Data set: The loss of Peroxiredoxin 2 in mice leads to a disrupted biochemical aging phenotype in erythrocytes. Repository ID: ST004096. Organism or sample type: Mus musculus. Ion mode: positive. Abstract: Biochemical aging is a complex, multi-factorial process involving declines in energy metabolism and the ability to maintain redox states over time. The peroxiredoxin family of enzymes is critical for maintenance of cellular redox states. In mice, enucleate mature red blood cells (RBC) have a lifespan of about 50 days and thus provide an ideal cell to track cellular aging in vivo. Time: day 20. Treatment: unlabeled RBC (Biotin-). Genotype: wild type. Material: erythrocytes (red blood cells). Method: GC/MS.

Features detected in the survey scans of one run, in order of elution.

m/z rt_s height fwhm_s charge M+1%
209.1 298 1.1e5 2 - -
120.2 299 6.9e4 3 - -
148.1 299 2.0e5 2 - -
282.2 299 6.5e4 3 - -
194.0 300 6.1e4 2 - -
146.0 300 7.9e4 1 - -
71.1 300 7.0e4 4 - -
72.1 301 3.0e5 3 - -
59.1 301 1.5e5 3 - -
56.1 301 1.3e5 2 - -
173.4 301 1.0e5 1 - -
66.1 301 8.3e4 1 - -
187.0 301 7.6e4 2 - -
129.1 301 7.5e4 2 - -
144.2 301 1.7e5 1 - -
131.1 301 1.5e5 1 - -
86.1 301 9.8e4 2 - -
117.1 301 1.1e5 2 - -
191.4 301 9.6e4 3 - -
357.2 302 1.8e5 1 1 27
354.3 302 1.1e5 1 - -
265.3 302 9.8e4 2 - -
266.1 302 8.2e4 2 - -
251.1 302 8.2e4 1 - -
339.0 302 7.1e4 1 - -
252.9 302 6.7e4 1 - -
99.8 302 6.4e4 2 - -
146.4 303 1.0e5 2 - -
280.7 303 7.6e4 2 - -
189.1 304 7.0e4 1 - -
157.4 304 9.2e4 3 - -
116.1 305 2.1e5 1 - -
100.1 305 1.3e5 2 - -
186.3 305 1.4e5 1 - -
187.2 305 7.0e4 2 - -
100.5 305 6.1e4 2 - -
206.0 305 7.4e4 4 - -
78.0 305 6.6e4 1 - -
86.1 306 2.3e5 1 - -
209.1 306 1.0e5 4 - -
149.1 306 9.6e4 1 - -
188.1 306 1.7e5 5 - -
133.0 306 1.3e5 2 - -
216.2 306 1.1e5 1 - -
71.4 306 1.0e5 2 - -
130.1 306 6.9e4 2 - -
132.1 306 6.0e4 1 - -
148.1 306 2.1e5 3 - -
231.2 306 1.8e5 1 1 23
145.7 306 1.0e5 1 - -
146.2 307 1.0e5 3 - -
267.2 307 7.9e4 2 - -
206.6 307 2.7e5 2 - -
204.0 307 6.9e4 1 - -
190.6 308 1.3e5 2 - -
193.1 308 1.2e5 2 - -
266.8 308 1.0e5 1 - -
190.1 308 9.1e4 2 - -
146.7 308 2.6e5 3 - -
283.2 309 6.7e4 1 - -
147.9 309 8.7e4 2 - -
71.2 310 6.4e4 3 - -
58.2 311 6.3e4 3 - -
170.2 311 7.4e4 2 1 10
146.0 312 9.5e4 3 - -
96.0 312 8.1e4 1 - -
193.1 312 7.2e4 2 - -
115.1 312 6.9e4 1 - -
242.1 313 1.5e5 2 1 26
99.8 313 7.8e4 2 - -
120.0 313 1.1e5 1 - -
100.2 313 8.6e4 2 - -
66.0 313 8.1e4 2 - -
192.2 313 1.9e5 4 - -
190.9 313 7.5e4 2 - -
58.1 314 9.6e4 2 - -
191.2 315 1.7e5 1 - -
117.1 315 1.7e5 1 - -
130.9 315 7.1e4 2 - -
189.4 315 6.1e4 2 - -
133.1 316 1.1e5 2 - -
179.0 317 8.2e4 1 - -
221.3 317 6.4e4 3 - -
206.6 317 1.9e5 3 - -
282.1 318 1.1e5 1 - -
281.2 318 2.5e5 2 - -
133.4 318 8.5e4 2 - -
283.0 318 5.9e4 2 - -
145.3 319 7.1e4 3 - -
52.0 319 6.3e4 2 - -
90.2 319 1.9e5 1 - -
59.1 319 1.7e5 1 1 8
216.2 319 1.3e5 1 1 9
57.1 319 1.3e5 1 - -
119.2 319 1.2e5 1 - -
103.0 319 1.0e5 2 - -
187.4 319 9.2e4 1 - -
88.7 319 8.6e4 1 - -
64.1 319 7.5e4 2 - -
115.2 319 6.3e4 2 - -
